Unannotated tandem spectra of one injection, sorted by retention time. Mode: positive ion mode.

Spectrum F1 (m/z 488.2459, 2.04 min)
ion 70.0292: 447, ion 86.0622: 224, ion 120.0520: 488, ion 129.0751: 231, ion 147.0526: 311, ion 217.1149: 528, ion 244.1127: 1000, ion 245.1121: 399, ion 341.1719: 482, ion 342.1771: 254

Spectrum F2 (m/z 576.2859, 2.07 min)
ion 86.0626: 150, ion 129.0750: 97, ion 148.0345: 125, ion 171.0546: 255, ion 185.1424: 158, ion 189.0665: 486, ion 217.0634: 1000, ion 218.0649: 169, ion 261.1285: 285, ion 316.1386: 396

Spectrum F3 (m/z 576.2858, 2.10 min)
ion 86.0627: 161, ion 129.0747: 135, ion 148.0356: 118, ion 171.0535: 213, ion 185.1428: 129, ion 189.0659: 493, ion 217.0636: 1000, ion 218.0665: 133, ion 261.1278: 152, ion 316.1387: 376

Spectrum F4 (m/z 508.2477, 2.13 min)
ion 110.0412: 1000, ion 127.0589: 132, ion 129.0745: 153, ion 155.0566: 219, ion 171.0534: 131, ion 226.0997: 153, ion 227.0952: 494, ion 391.1999: 246, ion 419.1936: 167, ion 508.2463: 454

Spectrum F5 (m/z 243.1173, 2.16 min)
ion 84.0102: 1000, ion 86.0630: 757, ion 98.9442: 509, ion 103.0231: 118, ion 110.0382: 140, ion 116.9566: 268, ion 120.0521: 538, ion 129.0397: 176, ion 154.0484: 276, ion 197.1072: 368

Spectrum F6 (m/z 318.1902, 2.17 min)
ion 72.0450: 130, ion 84.0472: 43, ion 86.0634: 56, ion 87.0221: 40, ion 114.0616: 208, ion 129.0738: 41, ion 132.0744: 35, ion 136.0484: 57, ion 159.0888: 1000, ion 160.0914: 54

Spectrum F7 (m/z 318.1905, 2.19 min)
ion 72.0451: 176, ion 84.0471: 33, ion 86.0628: 62, ion 87.0218: 57, ion 114.0621: 217, ion 129.0742: 40, ion 132.0753: 23, ion 136.0487: 27, ion 159.0886: 1000, ion 160.0918: 63

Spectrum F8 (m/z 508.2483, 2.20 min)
ion 86.0631: 109, ion 110.0413: 1000, ion 127.0583: 108, ion 129.0743: 109, ion 155.0566: 145, ion 209.0829: 128, ion 227.0956: 473, ion 391.2006: 241, ion 419.1960: 198, ion 508.2466: 350

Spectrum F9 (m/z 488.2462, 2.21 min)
ion 70.0292: 338, ion 120.0518: 568, ion 129.0737: 246, ion 147.0509: 475, ion 183.1277: 192, ion 217.1142: 533, ion 244.1122: 1000, ion 245.1134: 390, ion 341.1714: 613, ion 342.1721: 240

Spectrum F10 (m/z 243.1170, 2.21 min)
ion 70.0292: 123, ion 84.0106: 1000, ion 84.0471: 128, ion 86.0629: 838, ion 98.9440: 376, ion 116.9570: 223, ion 120.0533: 355, ion 134.9708: 96, ion 154.0487: 166, ion 197.1071: 129

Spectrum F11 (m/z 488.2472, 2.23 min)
ion 70.0292: 501, ion 120.0523: 598, ion 147.0510: 945, ion 183.1273: 807, ion 217.1144: 513, ion 244.1132: 1000, ion 245.1127: 430, ion 341.1708: 680, ion 342.1735: 581, ion 357.2021: 428

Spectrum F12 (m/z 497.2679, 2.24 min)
ion 70.0288: 181, ion 115.0565: 116, ion 127.0590: 453, ion 129.0745: 143, ion 143.0560: 94, ion 155.0567: 654, ion 171.0528: 134, ion 213.0684: 194, ion 230.0955: 1000, ion 231.1000: 149

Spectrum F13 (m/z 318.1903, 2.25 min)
ion 72.0453: 164, ion 84.0472: 23, ion 86.0632: 46, ion 87.0219: 45, ion 114.0620: 191, ion 129.0745: 33, ion 132.0744: 25, ion 159.0888: 1000, ion 160.0921: 57, ion 187.0863: 29

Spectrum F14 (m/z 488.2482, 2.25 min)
ion 70.0290: 438, ion 104.0218: 420, ion 120.0520: 407, ion 147.0508: 994, ion 183.1273: 1000, ion 244.1125: 793, ion 260.1449: 394, ion 341.1708: 538, ion 342.1730: 631, ion 357.2043: 447

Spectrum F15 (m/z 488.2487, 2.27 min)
ion 70.0291: 374, ion 104.0221: 477, ion 147.0510: 964, ion 183.1275: 1000, ion 201.0860: 400, ion 211.1248: 379, ion 244.1128: 658, ion 341.1720: 390, ion 342.1736: 540, ion 357.2030: 396

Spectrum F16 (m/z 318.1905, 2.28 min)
ion 72.0451: 139, ion 84.0472: 39, ion 86.0630: 50, ion 87.0222: 40, ion 110.0416: 39, ion 114.0621: 177, ion 129.0750: 53, ion 159.0885: 1000, ion 160.0923: 40, ion 187.0864: 33

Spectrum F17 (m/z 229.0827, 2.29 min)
ion 70.0290: 46, ion 84.0104: 35, ion 125.0431: 468, ion 130.0377: 32, ion 143.0473: 91, ion 153.0772: 118, ion 158.0723: 141, ion 168.0583: 49, ion 181.0753: 1000, ion 182.0779: 68

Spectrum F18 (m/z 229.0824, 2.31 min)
ion 70.0290: 39, ion 84.0112: 27, ion 125.0430: 438, ion 143.0469: 83, ion 153.0771: 100, ion 158.0725: 156, ion 168.0578: 60, ion 181.0751: 1000, ion 182.0779: 65, ion 183.0699: 142

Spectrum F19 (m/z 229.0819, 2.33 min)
ion 70.0288: 63, ion 115.0254: 49, ion 125.0430: 491, ion 143.0469: 77, ion 153.0777: 98, ion 158.0721: 112, ion 168.0561: 48, ion 181.0752: 1000, ion 182.0786: 58, ion 183.0700: 667

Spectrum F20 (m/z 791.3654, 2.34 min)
ion 129.0747: 628, ion 299.1585: 356, ion 400.2111: 320, ion 483.2494: 325, ion 545.2521: 335, ion 614.2954: 414, ion 632.3043: 605, ion 658.2859: 323, ion 676.2975: 484, ion 791.3638: 1000

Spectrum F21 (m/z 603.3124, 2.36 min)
ion 70.0292: 98, ion 136.0490: 109, ion 147.0510: 192, ion 169.1104: 148, ion 197.1079: 189, ion 233.1115: 70, ion 244.1126: 1000, ion 245.1158: 140, ion 407.1854: 87, ion 603.3113: 186

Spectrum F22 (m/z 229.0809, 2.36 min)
ion 115.0250: 78, ion 125.0430: 220, ion 142.0391: 46, ion 153.0770: 57, ion 168.0462: 36, ion 181.0750: 464, ion 182.0679: 27, ion 183.0700: 1000, ion 184.0733: 76, ion 229.0800: 50

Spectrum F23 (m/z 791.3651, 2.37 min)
ion 129.0754: 463, ion 171.0548: 268, ion 299.1590: 336, ion 400.2098: 268, ion 483.2523: 376, ion 527.2435: 295, ion 614.2959: 370, ion 632.3058: 554, ion 676.2979: 507, ion 791.3632: 1000

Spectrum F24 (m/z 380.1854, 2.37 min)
ion 70.0290: 202, ion 84.0106: 143, ion 129.0742: 135, ion 130.0224: 678, ion 147.0508: 323, ion 255.0933: 214, ion 272.1208: 1000, ion 273.1230: 158, ion 315.1655: 584, ion 375.1720: 438

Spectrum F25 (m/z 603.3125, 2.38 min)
ion 70.0292: 78, ion 136.0489: 106, ion 147.0509: 195, ion 169.1105: 151, ion 197.1076: 183, ion 233.1113: 75, ion 244.1126: 1000, ion 245.1156: 145, ion 407.1845: 94, ion 603.3128: 169

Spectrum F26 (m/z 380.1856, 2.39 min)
ion 70.0290: 229, ion 84.0109: 149, ion 129.0743: 190, ion 130.0226: 562, ion 147.0509: 320, ion 183.1281: 149, ion 255.0933: 208, ion 272.1210: 1000, ion 315.1659: 605, ion 375.1720: 410

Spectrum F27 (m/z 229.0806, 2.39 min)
ion 115.0248: 69, ion 125.0429: 138, ion 142.0393: 51, ion 153.0773: 39, ion 168.0461: 43, ion 181.0750: 279, ion 182.0623: 30, ion 183.0699: 1000, ion 184.0739: 80, ion 229.0779: 53

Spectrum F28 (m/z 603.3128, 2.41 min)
ion 70.0292: 67, ion 136.0491: 101, ion 147.0510: 190, ion 169.1106: 143, ion 197.1080: 180, ion 233.1111: 76, ion 244.1126: 1000, ion 245.1155: 146, ion 407.1846: 78, ion 603.3121: 164

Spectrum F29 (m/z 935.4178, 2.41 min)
ion 203.0831: 320, ion 269.1096: 271, ion 284.1107: 312, ion 287.1220: 279, ion 486.2151: 1000, ion 487.2185: 233, ion 649.2830: 160, ion 733.3165: 553, ion 734.3187: 193, ion 935.4166: 387

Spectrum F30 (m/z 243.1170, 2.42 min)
ion 70.0289: 115, ion 84.0107: 1000, ion 86.0632: 621, ion 98.9443: 173, ion 116.9573: 89, ion 120.0525: 349, ion 122.9976: 93, ion 132.0751: 136, ion 154.0492: 94, ion 227.0668: 478

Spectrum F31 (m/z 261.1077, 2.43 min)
ion 70.0285: 91, ion 86.0266: 68, ion 98.9438: 73, ion 103.0229: 138, ion 116.0419: 103, ion 120.0521: 1000, ion 160.0882: 67, ion 170.0455: 155, ion 170.0727: 79, ion 187.1002: 92

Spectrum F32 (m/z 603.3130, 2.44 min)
ion 70.0291: 69, ion 136.0491: 92, ion 147.0509: 195, ion 169.1105: 153, ion 197.1081: 194, ion 233.1105: 71, ion 244.1125: 1000, ion 245.1155: 140, ion 407.1852: 78, ion 603.3121: 157

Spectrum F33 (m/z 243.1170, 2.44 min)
ion 84.0104: 849, ion 86.0629: 494, ion 97.0074: 221, ion 98.9441: 196, ion 120.0519: 312, ion 122.9976: 284, ion 166.0462: 216, ion 184.0580: 168, ion 199.0715: 168, ion 227.0670: 1000

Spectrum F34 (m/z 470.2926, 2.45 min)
ion 70.0289: 258, ion 86.0630: 221, ion 127.0584: 218, ion 129.0746: 300, ion 147.0507: 504, ion 171.0536: 228, ion 183.1274: 1000, ion 211.1248: 540, ion 260.1449: 260, ion 357.2033: 323

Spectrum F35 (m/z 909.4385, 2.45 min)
ion 155.0571: 129, ion 189.0657: 121, ion 268.1146: 99, ion 286.1266: 515, ion 456.2055: 148, ion 553.2595: 833, ion 554.2631: 247, ion 610.2830: 302, ion 624.2991: 198, ion 909.4366: 1000

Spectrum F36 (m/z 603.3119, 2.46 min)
ion 70.0290: 201, ion 127.0590: 161, ion 129.0751: 161, ion 147.0509: 186, ion 155.0569: 250, ion 169.1103: 171, ion 171.0536: 215, ion 197.1082: 231, ion 244.1126: 1000, ion 245.1152: 165

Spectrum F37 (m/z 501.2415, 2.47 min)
ion 70.0290: 184, ion 127.0590: 133, ion 129.0748: 169, ion 130.0225: 121, ion 147.0509: 481, ion 155.0570: 156, ion 171.0533: 159, ion 187.0645: 147, ion 244.1126: 1000, ion 245.1150: 156

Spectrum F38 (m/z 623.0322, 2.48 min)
ion 171.0537: 126, ion 393.9630: 222, ion 413.9695: 155, ion 415.9645: 126, ion 455.9825: 183, ion 475.9889: 213, ion 477.9839: 372, ion 540.0029: 1000, ion 558.0141: 286, ion 623.0316: 879

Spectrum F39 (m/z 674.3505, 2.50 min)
ion 147.0509: 104, ion 227.0850: 40, ion 233.1113: 128, ion 244.1125: 1000, ion 245.1153: 140, ion 261.1080: 74, ion 268.1503: 51, ion 407.1854: 44, ion 504.2411: 184, ion 505.2442: 63

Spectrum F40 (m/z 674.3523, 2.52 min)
ion 147.0512: 121, ion 227.0852: 40, ion 233.1113: 137, ion 244.1127: 1000, ion 245.1156: 136, ion 261.1080: 79, ion 268.1507: 48, ion 407.1855: 47, ion 504.2416: 173, ion 505.2445: 56

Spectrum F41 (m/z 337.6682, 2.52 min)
ion 70.0292: 234, ion 72.0451: 146, ion 130.0225: 284, ion 136.0490: 208, ion 143.0921: 666, ion 147.0511: 586, ion 227.0848: 206, ion 233.1109: 452, ion 244.1126: 1000, ion 261.1080: 157

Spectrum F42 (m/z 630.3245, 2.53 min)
ion 129.0746: 85, ion 147.0513: 190, ion 217.1012: 91, ion 240.1175: 77, ion 244.1126: 1000, ion 245.1155: 172, ion 369.1829: 81, ion 387.1943: 75, ion 391.1896: 95, ion 630.3241: 212

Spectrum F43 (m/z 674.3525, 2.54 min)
ion 147.0511: 130, ion 227.0847: 45, ion 233.1112: 145, ion 244.1128: 1000, ion 245.1157: 134, ion 261.1083: 79, ion 268.1508: 47, ion 407.1853: 46, ion 504.2416: 152, ion 505.2445: 49

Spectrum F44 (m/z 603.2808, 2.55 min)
ion 147.0512: 525, ion 171.0537: 249, ion 183.1277: 1000, ion 211.1252: 434, ion 219.0613: 270, ion 247.0586: 231, ion 260.1456: 269, ion 344.1168: 181, ion 357.2034: 668, ion 358.2065: 164

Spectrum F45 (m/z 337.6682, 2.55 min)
ion 70.0290: 298, ion 72.0450: 190, ion 130.0223: 329, ion 136.0487: 242, ion 143.0918: 730, ion 147.0509: 665, ion 227.0849: 243, ion 233.1112: 520, ion 244.1125: 1000, ion 261.1079: 178

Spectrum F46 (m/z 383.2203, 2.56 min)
ion 70.0290: 198, ion 86.0629: 69, ion 116.0414: 72, ion 127.0588: 1000, ion 128.0623: 58, ion 155.0570: 988, ion 156.0593: 78, ion 169.1098: 59, ion 215.1202: 457, ion 272.1454: 90

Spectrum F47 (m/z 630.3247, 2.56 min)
ion 129.0748: 133, ion 147.0510: 201, ion 197.1079: 143, ion 217.1000: 222, ion 244.1127: 1000, ion 245.1152: 162, ion 312.1798: 152, ion 411.2527: 159, ion 627.3707: 98, ion 630.3239: 196

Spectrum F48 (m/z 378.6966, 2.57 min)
ion 70.0291: 293, ion 84.0473: 368, ion 110.0415: 1000, ion 129.0747: 833, ion 155.0569: 211, ion 166.0379: 430, ion 223.1373: 211, ion 234.1071: 274, ion 251.1340: 427, ion 263.1239: 979

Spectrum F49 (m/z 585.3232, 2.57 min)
ion 148.0350: 185, ion 169.1107: 223, ion 197.1080: 315, ion 198.1044: 255, ion 226.1008: 1000, ion 325.1757: 262, ion 339.1924: 286, ion 486.2514: 510, ion 487.2535: 158, ion 585.3229: 392

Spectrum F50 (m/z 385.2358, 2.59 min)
ion 70.0289: 314, ion 86.0628: 150, ion 110.0408: 97, ion 127.0588: 1000, ion 129.0744: 95, ion 155.0569: 820, ion 169.1105: 105, ion 215.1201: 810, ion 216.1232: 107, ion 272.1453: 163

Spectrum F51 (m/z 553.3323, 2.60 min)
ion 70.0290: 58, ion 130.0225: 43, ion 147.0511: 220, ion 183.1277: 159, ion 211.1250: 254, ion 212.1280: 37, ion 227.0849: 64, ion 244.1127: 1000, ion 245.1149: 143, ion 553.3318: 98

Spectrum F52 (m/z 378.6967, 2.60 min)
ion 70.0291: 244, ion 84.0471: 288, ion 110.0414: 825, ion 120.0523: 194, ion 129.0748: 805, ion 166.0378: 418, ion 223.1369: 181, ion 234.1062: 222, ion 251.1339: 437, ion 263.1238: 1000

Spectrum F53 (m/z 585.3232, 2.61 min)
ion 70.0292: 274, ion 127.0589: 234, ion 129.0744: 297, ion 155.0570: 312, ion 169.1105: 269, ion 171.0536: 743, ion 189.0656: 249, ion 197.1079: 330, ion 226.1006: 1000, ion 486.2513: 376

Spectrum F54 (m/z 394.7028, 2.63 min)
ion 84.0105: 383, ion 86.0631: 561, ion 102.0240: 478, ion 132.0747: 664, ion 197.1081: 480, ion 241.1131: 922, ion 243.1173: 517, ion 269.1096: 486, ion 286.1376: 1000, ion 371.2312: 947

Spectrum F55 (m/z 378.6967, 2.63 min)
ion 70.0291: 245, ion 84.0472: 299, ion 110.0413: 903, ion 120.0523: 207, ion 129.0748: 889, ion 166.0376: 402, ion 223.1369: 216, ion 234.1067: 190, ion 251.1345: 405, ion 263.1236: 1000

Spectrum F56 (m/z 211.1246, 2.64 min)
ion 70.0291: 396, ion 86.0633: 234, ion 98.0285: 231, ion 114.0621: 146, ion 138.1014: 517, ion 153.0410: 154, ion 154.0490: 1000, ion 155.1297: 171, ion 183.1276: 300, ion 211.1247: 377

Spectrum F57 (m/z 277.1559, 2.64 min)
ion 70.0291: 560, ion 84.0107: 362, ion 86.0632: 293, ion 120.0522: 1000, ion 130.0225: 364, ion 147.0505: 223, ion 166.0622: 275, ion 169.1098: 332, ion 183.1277: 587, ion 211.1254: 573

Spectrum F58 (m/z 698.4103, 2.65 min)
ion 183.1277: 466, ion 211.1251: 580, ion 217.0997: 693, ion 268.1507: 244, ion 294.1683: 223, ion 312.1798: 1000, ion 313.1833: 182, ion 318.1544: 430, ion 482.2928: 234, ion 528.2997: 490

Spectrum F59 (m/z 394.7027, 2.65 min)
ion 84.0109: 401, ion 86.0630: 639, ion 102.0239: 480, ion 132.0750: 646, ion 197.1080: 484, ion 241.1131: 900, ion 243.1172: 471, ion 269.1099: 468, ion 286.1372: 1000, ion 371.2313: 979

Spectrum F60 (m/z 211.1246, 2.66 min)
ion 70.0292: 558, ion 86.0631: 191, ion 98.0283: 232, ion 114.0619: 293, ion 138.1015: 674, ion 153.0419: 129, ion 154.0490: 1000, ion 155.1299: 163, ion 183.1274: 382, ion 211.1250: 617

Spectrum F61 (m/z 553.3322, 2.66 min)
ion 70.0290: 219, ion 127.0590: 231, ion 129.0748: 296, ion 143.0921: 221, ion 147.0515: 236, ion 155.0571: 312, ion 171.0534: 217, ion 183.1280: 262, ion 211.1252: 308, ion 244.1127: 1000

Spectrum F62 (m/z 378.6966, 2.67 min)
ion 70.0294: 353, ion 84.0471: 305, ion 110.0415: 811, ion 120.0521: 385, ion 129.0747: 1000, ion 136.0495: 233, ion 143.0918: 234, ion 166.0376: 358, ion 251.1344: 335, ion 263.1244: 806

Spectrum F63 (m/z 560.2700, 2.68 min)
ion 70.0291: 100, ion 120.0522: 153, ion 141.0763: 282, ion 169.0741: 396, ion 217.1147: 83, ion 245.0971: 1000, ion 246.1002: 135, ion 316.1540: 68, ion 392.1735: 82, ion 560.2693: 74

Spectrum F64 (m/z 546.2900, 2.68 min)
ion 70.0290: 100, ion 116.0415: 120, ion 136.0493: 137, ion 143.0920: 112, ion 233.1110: 1000, ion 234.1141: 168, ion 261.1080: 491, ion 262.1110: 100, ion 279.1199: 172, ion 376.1779: 159

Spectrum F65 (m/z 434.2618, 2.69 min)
ion 70.0292: 121, ion 129.0748: 202, ion 130.0229: 127, ion 147.0512: 413, ion 216.1157: 165, ion 227.0847: 129, ion 244.1127: 1000, ion 245.1159: 128, ion 315.1910: 133, ion 428.2804: 137

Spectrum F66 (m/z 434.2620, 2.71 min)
ion 70.0290: 188, ion 129.0749: 614, ion 130.0226: 134, ion 147.0511: 427, ion 216.1160: 169, ion 227.0846: 142, ion 244.1129: 1000, ion 245.1148: 165, ion 247.0946: 197, ion 302.1374: 273

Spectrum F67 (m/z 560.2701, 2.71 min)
ion 70.0291: 132, ion 120.0523: 156, ion 141.0763: 272, ion 169.0742: 398, ion 217.1149: 73, ion 245.0969: 1000, ion 246.1001: 143, ion 316.1534: 74, ion 392.1730: 83, ion 560.2693: 73

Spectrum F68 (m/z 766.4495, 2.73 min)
ion 129.0748: 571, ion 169.1107: 261, ion 197.1081: 295, ion 268.1509: 195, ion 399.2533: 393, ion 465.2412: 125, ion 564.3124: 241, ion 635.3524: 172, ion 764.4329: 219, ion 766.4493: 1000

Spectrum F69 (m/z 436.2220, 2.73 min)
ion 70.0291: 169, ion 84.0473: 170, ion 110.0413: 245, ion 129.0748: 1000, ion 147.0509: 126, ion 188.0494: 125, ion 244.1129: 267, ion 263.1236: 491, ion 302.1375: 448, ion 311.1593: 133

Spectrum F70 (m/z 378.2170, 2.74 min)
ion 70.0290: 297, ion 120.0524: 1000, ion 127.0584: 213, ion 129.0746: 273, ion 147.0872: 276, ion 155.0571: 694, ion 183.1276: 382, ion 244.1490: 963, ion 252.1185: 217, ion 337.2130: 379

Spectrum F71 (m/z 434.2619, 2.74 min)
ion 70.0292: 217, ion 84.0473: 150, ion 110.0413: 489, ion 120.0523: 168, ion 129.0749: 785, ion 176.0960: 124, ion 244.1125: 133, ion 263.1238: 1000, ion 264.1266: 171, ion 302.1373: 215

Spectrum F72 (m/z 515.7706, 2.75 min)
ion 70.0286: 514, ion 86.0628: 916, ion 129.0748: 968, ion 133.0337: 1000, ion 136.0489: 541, ion 155.0568: 619, ion 171.0532: 477, ion 244.1126: 548, ion 263.1236: 772, ion 444.2397: 488

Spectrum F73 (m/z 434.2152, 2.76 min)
ion 70.0291: 248, ion 84.0471: 157, ion 110.0413: 547, ion 120.0522: 161, ion 129.0748: 658, ion 176.0960: 151, ion 226.1011: 128, ion 251.1343: 120, ion 263.1238: 1000, ion 264.1271: 174

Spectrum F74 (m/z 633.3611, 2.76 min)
ion 86.0631: 141, ion 130.0224: 133, ion 136.0493: 203, ion 147.0511: 589, ion 183.1277: 1000, ion 211.1250: 518, ion 249.1438: 192, ion 260.1454: 293, ion 357.2035: 853, ion 358.2066: 206

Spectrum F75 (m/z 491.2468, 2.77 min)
ion 70.0291: 337, ion 136.0492: 342, ion 183.1276: 457, ion 201.1033: 204, ion 211.1249: 407, ion 233.1111: 456, ion 261.1085: 242, ion 263.1239: 1000, ion 264.1271: 224, ion 279.1194: 210

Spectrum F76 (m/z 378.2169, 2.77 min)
ion 70.0291: 247, ion 120.0521: 1000, ion 129.0745: 367, ion 147.0876: 215, ion 155.0571: 656, ion 183.1278: 293, ion 226.1369: 167, ion 244.1489: 850, ion 252.1184: 165, ion 337.2128: 314

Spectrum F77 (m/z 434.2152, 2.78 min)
ion 70.0291: 245, ion 84.0471: 136, ion 110.0413: 546, ion 120.0520: 177, ion 129.0748: 576, ion 176.0964: 132, ion 251.1342: 156, ion 263.1242: 1000, ion 264.1273: 180, ion 434.2147: 129

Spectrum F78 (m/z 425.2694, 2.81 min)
ion 70.0291: 301, ion 86.0632: 134, ion 116.0416: 274, ion 169.1107: 1000, ion 183.1278: 828, ion 197.1082: 472, ion 211.1249: 981, ion 212.1280: 135, ion 215.1203: 253, ion 310.2002: 168

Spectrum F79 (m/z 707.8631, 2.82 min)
ion 143.0919: 437, ion 147.0518: 264, ion 171.0900: 208, ion 233.1115: 1000, ion 261.1084: 485, ion 279.1201: 447, ion 496.3095: 252, ion 622.8061: 484, ion 623.3060: 595, ion 623.8060: 294

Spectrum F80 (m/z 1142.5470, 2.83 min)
ion 444.2390: 925, ion 445.2416: 210, ion 585.2522: 300, ion 616.2939: 210, ion 670.3425: 251, ion 698.3370: 1000, ion 699.3397: 317, ion 827.3939: 141, ion 1009.5259: 239, ion 1124.5597: 126

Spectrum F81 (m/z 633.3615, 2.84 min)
ion 86.0632: 209, ion 183.1278: 1000, ion 211.1252: 1000, ion 242.1334: 227, ion 292.1164: 735, ion 293.1014: 632, ion 310.1279: 488, ion 339.1924: 547, ion 520.2736: 426, ion 633.3610: 657

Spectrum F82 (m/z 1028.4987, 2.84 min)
ion 212.0839: 312, ion 309.1438: 106, ion 422.2334: 252, ion 502.2474: 1000, ion 503.2509: 247, ion 624.2998: 103, ion 713.3488: 933, ion 714.3514: 327, ion 737.3849: 227, ion 1028.4967: 823

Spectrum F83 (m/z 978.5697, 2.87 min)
ion 244.1130: 402, ion 426.2289: 79, ion 440.2448: 223, ion 441.2473: 51, ion 539.3169: 145, ion 622.3553: 50, ion 707.4470: 57, ion 735.4421: 313, ion 736.4448: 119, ion 978.5686: 1000

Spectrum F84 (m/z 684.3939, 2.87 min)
ion 70.0289: 123, ion 86.0630: 180, ion 171.0539: 230, ion 189.0655: 124, ion 215.1202: 213, ion 230.0960: 925, ion 231.0997: 139, ion 243.1177: 1000, ion 244.1179: 173, ion 356.2083: 451

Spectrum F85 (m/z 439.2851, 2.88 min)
ion 70.0291: 172, ion 86.0629: 79, ion 98.0285: 81, ion 126.0270: 89, ion 183.1274: 215, ion 211.1247: 136, ion 229.1371: 1000, ion 230.1403: 163, ion 326.1961: 697, ion 327.1990: 154

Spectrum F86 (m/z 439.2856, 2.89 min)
ion 70.0291: 218, ion 86.0631: 97, ion 98.0285: 92, ion 126.0273: 88, ion 183.1275: 199, ion 211.1248: 120, ion 229.1371: 1000, ion 230.1403: 150, ion 326.1962: 608, ion 327.1995: 126

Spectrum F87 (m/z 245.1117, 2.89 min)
ion 70.0291: 156, ion 98.0287: 233, ion 103.0235: 110, ion 120.0523: 910, ion 153.0413: 137, ion 154.0493: 1000, ion 155.0524: 58, ion 172.0896: 169, ion 217.1148: 61, ion 245.1121: 76

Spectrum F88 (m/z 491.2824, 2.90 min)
ion 70.0293: 215, ion 116.0414: 198, ion 120.0521: 277, ion 129.0749: 174, ion 136.0491: 267, ion 169.1107: 128, ion 217.1151: 149, ion 229.1369: 354, ion 245.1120: 1000, ion 246.1156: 156

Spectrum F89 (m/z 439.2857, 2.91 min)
ion 70.0291: 242, ion 86.0631: 96, ion 98.0285: 92, ion 126.0273: 95, ion 183.1275: 203, ion 211.1249: 120, ion 229.1371: 1000, ion 230.1398: 155, ion 326.1961: 586, ion 327.1993: 127

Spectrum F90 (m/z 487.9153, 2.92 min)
ion 70.0291: 339, ion 84.0472: 283, ion 116.0414: 1000, ion 120.0521: 285, ion 129.0747: 516, ion 136.0492: 274, ion 169.1105: 403, ion 226.1372: 442, ion 227.0847: 468, ion 245.1119: 714

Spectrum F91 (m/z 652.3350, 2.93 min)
ion 136.0491: 194, ion 183.1276: 231, ion 211.1249: 342, ion 233.1113: 128, ion 261.1082: 99, ion 279.1200: 1000, ion 280.1231: 178, ion 374.1987: 131, ion 442.1912: 117, ion 652.3343: 165

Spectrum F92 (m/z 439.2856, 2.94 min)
ion 70.0291: 288, ion 86.0631: 151, ion 98.0286: 85, ion 126.0272: 93, ion 183.1276: 519, ion 211.1250: 241, ion 229.1371: 1000, ion 230.1403: 148, ion 326.1962: 579, ion 327.1990: 122

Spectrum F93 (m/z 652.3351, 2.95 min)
ion 70.0291: 95, ion 136.0490: 190, ion 183.1279: 236, ion 211.1251: 329, ion 233.1112: 128, ion 279.1201: 1000, ion 280.1233: 193, ion 374.1985: 116, ion 442.1910: 109, ion 652.3342: 155

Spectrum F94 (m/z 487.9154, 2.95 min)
ion 70.0290: 311, ion 84.0472: 322, ion 116.0415: 1000, ion 120.0523: 344, ion 129.0748: 548, ion 136.0492: 339, ion 169.1103: 380, ion 226.1372: 484, ion 227.0853: 462, ion 263.1238: 236

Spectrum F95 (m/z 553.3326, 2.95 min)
ion 70.0290: 62, ion 86.0628: 44, ion 126.0275: 41, ion 155.0936: 54, ion 200.1195: 268, ion 228.1163: 67, ion 229.1372: 908, ion 230.1402: 133, ion 326.1961: 1000, ion 327.1994: 223

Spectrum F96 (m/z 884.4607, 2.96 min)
ion 229.0833: 197, ion 342.1745: 136, ion 369.1687: 103, ion 516.2832: 340, ion 521.2695: 94, ion 597.2710: 204, ion 682.3613: 105, ion 710.3569: 364, ion 711.3604: 151, ion 884.4601: 1000

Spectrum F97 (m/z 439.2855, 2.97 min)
ion 70.0290: 178, ion 86.0631: 127, ion 116.0415: 147, ion 183.1277: 1000, ion 184.1309: 139, ion 211.1249: 803, ion 212.1282: 111, ion 229.1371: 412, ion 324.2167: 86, ion 326.1960: 205

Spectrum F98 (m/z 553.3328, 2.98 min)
ion 70.0291: 81, ion 86.0633: 57, ion 183.0908: 50, ion 195.0926: 52, ion 200.1195: 293, ion 228.1171: 71, ion 229.1371: 930, ion 230.1403: 137, ion 326.1961: 1000, ion 327.1995: 226

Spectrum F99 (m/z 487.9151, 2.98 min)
ion 70.0289: 392, ion 84.0469: 299, ion 116.0416: 1000, ion 120.0520: 353, ion 129.0751: 525, ion 136.0490: 360, ion 169.1108: 332, ion 226.1364: 409, ion 227.0855: 338, ion 263.1240: 205

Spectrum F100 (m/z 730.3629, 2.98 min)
ion 70.0290: 130, ion 129.0750: 171, ion 171.0537: 126, ion 217.1149: 293, ion 226.1372: 228, ion 244.1491: 1000, ion 245.1518: 126, ion 340.1232: 165, ion 488.2828: 112, ion 730.3615: 674

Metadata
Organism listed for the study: Skin microbe isolates
Mass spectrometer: impact HD
Extract: SPE HLB, 100% MeOH elution
Medium: TSB
Material: culture extract of skin isolate
Setting: human skin isolate
Dataset: Human Skin Microbiome Isolates
Accession: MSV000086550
